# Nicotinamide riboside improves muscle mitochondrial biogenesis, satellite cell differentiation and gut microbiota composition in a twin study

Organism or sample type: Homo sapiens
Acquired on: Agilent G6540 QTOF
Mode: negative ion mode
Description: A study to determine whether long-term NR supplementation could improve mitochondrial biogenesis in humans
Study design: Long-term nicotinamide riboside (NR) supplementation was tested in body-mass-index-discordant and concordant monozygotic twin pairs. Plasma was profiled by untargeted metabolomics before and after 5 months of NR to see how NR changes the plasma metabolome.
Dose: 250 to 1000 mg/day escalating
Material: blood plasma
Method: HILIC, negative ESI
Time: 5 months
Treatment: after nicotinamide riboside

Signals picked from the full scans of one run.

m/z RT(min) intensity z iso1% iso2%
394.983 5.39 1.6e3 - - -
161.046 5.40 6.5e3 - - -
226.065 5.41 2.3e3 - - -
276.993 5.42 2.2e3 - - -
59.014 5.42 2.0e3 - - -
264.072 5.43 3.6e3 - - -
61.988 5.43 1.7e3 - - -
367.106 5.44 9.2e3 - - -
275.058 5.44 2.7e3 - - -
458.993 5.46 1.6e3 - - -
259.983 5.50 2.4e3 - - -
124.007 5.51 1.1e4 - - -
564.999 5.51 2.1e3 - - -
520.910 5.63 1.7e3 - - -
180.974 5.64 2.9e3 - - -
118.051 5.94 5.8e3 - - -
186.039 5.94 2.0e3 - - -
326.991 6.04 1.7e3 - - -
170.991 6.07 2.4e3 - - -
268.987 6.09 1.6e3 - - -
356.994 6.15 1.7e3 - - -
374.991 6.18 1.7e3 - - -
313.113 6.26 6.7e3 - - -
145.062 6.27 4.6e4 1 6 -
213.049 6.27 2.7e3 - - -
381.100 6.27 2.2e3 - - -
244.988 6.27 1.8e3 - - -
315.041 6.27 1.8e3 - - -
470.995 6.27 1.7e3 - - -
308.997 6.27 1.6e3 - - -
187.942 6.28 1.8e3 - - -
231.932 6.31 5.6e3 1 20 -
104.035 6.31 3.6e3 - - -
350.992 6.34 1.8e3 - - -
138.985 6.38 5.1e3 - - -
712.995 6.40 3.3e3 1 34 -
689.004 6.40 2.8e3 - - -
1036.015 6.40 2.4e3 - - -
343.995 6.41 3.9e4 1 18 3
1037.021 6.41 5.0e3 1 43 20
342.000 6.41 3.0e3 - - -
1035.015 6.41 1.6e3 - - -
691.011 6.42 8.3e3 1 30 14
366.991 6.42 2.1e3 - - -
690.005 6.43 4.1e3 - - -
1059.003 6.45 2.3e3 1 43 31
366.988 6.47 2.2e3 - - -
146.046 6.50 1.7e3 - - -
215.068 6.69 2.1e3 - - -
154.062 6.95 6.7e3 - - -
390.997 7.05 1.7e3 - - -
967.004 7.09 1.8e3 - - -
173.104 7.11 3.3e3 - - -
264.992 7.26 1.9e3 - - -
374.991 7.27 1.6e3 - - -
352.998 7.52 2.1e3 - - -
354.994 7.52 1.6e3 - - -
356.996 7.53 1.8e3 - - -
158.979 7.56 2.6e3 - - -
272.959 7.56 1.8e3 - - -
347.002 7.66 3.8e3 1 16 58
216.910 7.91 3.0e3 - - -
194.928 7.92 3.7e4 - - -
96.960 7.92 1.2e4 - - -
196.925 7.92 3.8e3 - - -
336.859 7.92 1.7e3 - - -
304.915 8.12 4.7e3 - - -
174.956 8.12 4.5e3 - - -
434.873 8.12 2.8e3 - - -
538.831 8.12 1.6e3 - - -
264.995 8.58 1.6e3 - - -
326.990 8.83 1.6e3 - - -
264.992 9.29 2.0e3 - - -
1033.988 10.27 1.6e3 - - -
102.976 10.48 1.8e3 - - -
244.987 10.49 2.3e3 - - -
180.974 10.51 1.6e3 - - -
944.941 10.71 2.4e3 1 32 -
994.940 10.77 2.0e3 - - -
226.993 10.91 1.7e3 - - -
420.995 10.94 1.6e3 - - -
256.988 10.95 1.6e3 - - -
376.990 10.98 1.9e3 - - -
318.987 10.98 1.7e3 - - -
368.992 11.00 1.6e3 - - -
644.994 11.01 1.7e3 - - -
426.994 11.02 1.6e3 - - -
494.991 11.03 1.8e3 - - -
332.997 11.03 1.7e3 - - -
544.991 11.03 1.6e3 - - -
530.996 11.06 1.8e3 - - -
524.995 11.06 1.6e3 - - -
440.996 11.09 1.8e3 - - -
727.003 11.09 1.6e3 - - -
316.991 11.10 1.7e3 - - -
418.992 11.10 1.6e3 - - -
334.992 11.11 1.7e3 - - -
372.996 11.12 2.0e3 - - -
428.993 11.12 1.6e3 - - -
430.990 11.13 1.8e3 - - -
506.995 11.13 1.7e3 - - -
466.996 11.13 1.7e3 - - -
410.994 11.13 1.6e3 - - -
374.991 11.14 2.4e3 - - -
408.993 11.14 2.1e3 - - -
468.994 11.14 2.1e3 - - -
594.991 11.14 1.6e3 - - -
318.987 11.15 2.3e3 - - -
444.986 11.15 1.9e3 - - -
558.995 11.15 1.9e3 - - -
436.994 11.15 1.7e3 - - -
518.997 11.16 1.8e3 - - -
354.994 11.16 1.8e3 - - -
384.993 11.16 1.7e3 - - -
597.003 11.16 1.6e3 - - -
356.994 11.17 2.1e3 - - -
386.990 11.17 1.7e3 - - -
627.000 11.17 1.6e3 - - -
268.987 11.18 2.3e3 - - -
306.996 11.18 1.6e3 - - -
244.987 11.19 3.9e3 - - -
713.000 11.19 1.6e3 - - -
376.987 11.20 1.9e3 - - -
378.997 11.20 1.8e3 - - -
498.997 11.20 1.7e3 - - -
414.997 11.20 1.7e3 - - -
274.991 11.20 1.7e3 - - -
512.999 11.20 1.6e3 - - -
344.984 11.21 2.8e3 - - -
280.987 11.22 1.9e3 - - -
548.998 11.22 1.8e3 - - -
550.997 11.22 1.8e3 - - -
494.981 11.22 1.8e3 - - -
619.001 11.22 1.7e3 - - -
294.985 11.23 2.9e3 - - -
322.994 11.23 1.7e3 - - -
464.995 11.24 1.8e3 - - -
382.996 11.24 1.7e3 - - -
462.997 11.24 1.6e3 - - -
394.986 11.25 2.3e3 - - -
478.991 11.25 1.7e3 - - -
424.993 11.25 1.6e3 - - -
230.989 11.26 2.0e3 - - -
572.995 11.28 1.8e3 - - -
544.987 11.28 1.7e3 - - -
664.999 11.28 1.7e3 - - -
486.993 11.28 1.6e3 - - -
614.999 11.28 1.6e3 - - -
362.993 11.28 1.6e3 - - -
520.997 11.29 1.7e3 - - -
542.997 11.30 1.7e3 - - -
502.992 11.30 1.7e3 - - -
562.998 11.31 1.7e3 - - -
458.996 11.32 1.9e3 - - -
436.994 11.32 1.9e3 - - -
500.994 11.32 1.8e3 - - -
611.002 11.32 1.6e3 - - -
608.997 11.34 1.8e3 - - -
544.993 11.35 1.8e3 - - -
480.993 11.35 1.6e3 - - -
462.994 11.35 1.6e3 - - -
422.998 11.36 1.9e3 - - -
392.992 11.36 1.8e3 - - -
514.998 11.36 1.6e3 - - -
581.002 11.36 1.6e3 - - -
280.988 11.36 1.6e3 - - -
450.990 11.37 2.0e3 - - -
631.000 11.37 1.7e3 - - -
584.998 11.37 1.7e3 - - -
528.999 11.38 1.6e3 - - -
737.001 11.38 1.6e3 - - -
418.995 11.41 1.6e3 - - -
598.997 11.42 2.0e3 - - -
408.990 11.42 1.9e3 - - -
438.994 11.42 1.8e3 - - -
532.996 11.47 1.9e3 - - -
486.997 11.47 1.9e3 - - -
476.993 11.47 1.8e3 - - -
226.994 11.47 1.7e3 - - -
689.003 11.47 1.6e3 - - -
368.989 11.48 2.2e3 - - -
456.994 11.49 1.9e3 - - -
336.991 11.49 1.8e3 - - -
516.995 11.50 1.9e3 - - -
388.994 11.50 1.8e3 - - -
455.000 11.50 1.8e3 - - -
448.996 11.50 1.6e3 - - -
386.994 11.50 1.6e3 - - -
420.996 11.51 1.8e3 - - -
332.997 11.51 1.8e3 - - -
546.998 11.51 1.8e3 - - -
406.994 11.53 2.1e3 - - -
440.995 11.53 1.9e3 - - -
488.989 11.53 1.8e3 - - -
739.000 11.53 1.7e3 - - -
597.000 11.53 1.7e3 - - -
582.996 11.53 1.6e3 - - -
490.994 11.54 1.8e3 - - -
340.994 11.54 1.6e3 - - -
434.994 11.55 1.8e3 - - -
262.993 11.55 1.8e3 - - -
518.992 11.55 1.6e3 - - -
510.997 11.58 1.7e3 - - -
352.993 11.58 1.6e3 - - -
450.993 11.59 2.3e3 - - -
410.996 11.59 1.7e3 - - -
342.990 11.60 1.8e3 - - -
446.994 11.60 1.6e3 - - -
402.995 11.61 1.7e3 - - -
322.994 11.61 1.6e3 - - -
362.997 11.62 1.7e3 - - -
418.995 11.62 1.6e3 - - -
552.997 11.63 1.9e3 - - -
296.994 11.63 1.7e3 - - -
538.994 11.63 1.7e3 - - -
516.999 11.65 1.9e3 - - -
681.000 11.65 1.7e3 - - -
679.002 11.65 1.7e3 - - -
412.989 11.65 1.6e3 - - -
328.995 11.65 1.6e3 - - -
624.999 11.67 1.7e3 - - -
300.993 11.68 2.2e3 - - -
338.994 11.69 2.0e3 - - -
396.993 11.70 2.0e3 - - -
373.000 11.70 1.7e3 - - -
341.000 11.71 2.0e3 - - -
422.997 11.71 1.8e3 - - -
426.989 11.73 2.2e3 - - -
498.997 11.73 1.6e3 - - -
546.996 11.74 1.6e3 - - -
618.999 11.74 1.6e3 - - -
560.993 11.74 1.6e3 - - -
318.987 11.75 2.2e3 - - -
508.994 11.75 1.7e3 - - -
476.992 11.76 1.6e3 - - -
534.995 11.78 2.0e3 - - -
727.001 11.78 1.6e3 - - -
416.996 11.79 1.8e3 - - -
414.995 11.79 1.6e3 - - -
192.990 11.80 1.8e3 - - -
386.993 11.80 1.7e3 - - -
428.996 11.81 1.9e3 - - -
432.996 11.81 1.9e3 - - -
460.994 11.81 1.6e3 - - -
618.997 11.83 1.7e3 - - -
354.993 11.83 1.6e3 - - -
314.991 11.84 2.1e3 - - -
580.997 11.84 1.9e3 - - -
340.995 11.84 1.8e3 - - -
538.991 11.84 1.7e3 - - -
408.994 11.85 2.3e3 - - -
354.996 11.85 1.8e3 - - -
578.998 11.85 1.7e3 - - -
454.997 11.86 2.2e3 - - -
642.998 11.86 1.6e3 - - -
512.999 11.87 1.6e3 - - -
256.987 11.90 1.9e3 - - -
372.995 11.90 1.8e3 - - -
542.996 11.91 1.8e3 - - -
378.998 11.91 1.7e3 - - -
528.998 11.91 1.7e3 - - -
374.993 11.94 1.8e3 - - -
334.987 11.94 1.6e3 - - -
350.996 11.95 2.1e3 - - -
300.994 11.96 1.9e3 - - -
336.991 11.96 1.7e3 - - -
492.995 11.96 1.7e3 - - -
376.993 11.96 1.7e3 - - -
464.998 11.97 1.9e3 - - -
614.996 11.97 1.8e3 - - -
268.989 11.97 1.8e3 - - -
404.999 11.97 1.6e3 - - -
316.990 11.98 1.9e3 - - -
636.998 11.99 1.6e3 - - -
360.994 12.01 1.8e3 - - -
424.991 12.01 1.6e3 - - -
711.002 12.02 1.6e3 - - -
396.994 12.04 1.8e3 - - -
334.992 12.04 1.6e3 - - -
370.996 12.05 1.8e3 - - -
510.997 12.06 1.7e3 - - -
412.995 12.07 1.8e3 - - -
498.995 12.07 1.7e3 - - -
430.994 12.07 1.7e3 - - -
236.980 12.08 1.7e3 - - -
404.993 12.09 1.8e3 - - -
368.989 12.10 2.2e3 - - -
522.996 12.10 1.8e3 - - -
300.996 12.11 1.7e3 - - -
436.999 12.11 1.7e3 - - -
508.993 12.11 1.6e3 - - -
543.001 12.12 1.7e3 - - -
538.993 12.13 1.8e3 - - -
388.991 12.14 1.7e3 - - -
468.993 12.15 2.0e3 - - -
496.994 12.15 1.6e3 - - -
540.995 12.16 1.7e3 - - -
418.994 12.18 1.9e3 - - -
516.996 12.18 1.8e3 - - -
550.996 12.18 1.8e3 - - -
518.997 12.19 1.8e3 - - -
226.996 12.20 1.6e3 - - -
306.996 12.21 1.8e3 - - -
428.998 12.23 1.9e3 - - -
336.992 12.23 1.6e3 - - -
426.995 12.24 1.8e3 - - -
544.994 12.24 1.8e3 - - -
476.992 12.25 1.7e3 - - -
342.990 12.26 1.6e3 - - -
230.989 12.27 1.7e3 - - -
663.000 12.27 1.6e3 - - -
400.993 12.28 2.1e3 - - -
414.999 12.29 1.6e3 - - -
256.990 12.30 1.7e3 - - -
400.995 12.34 1.6e3 - - -
421.001 12.38 1.9e3 - - -
306.998 12.41 1.7e3 - - -
508.990 12.41 1.6e3 - - -
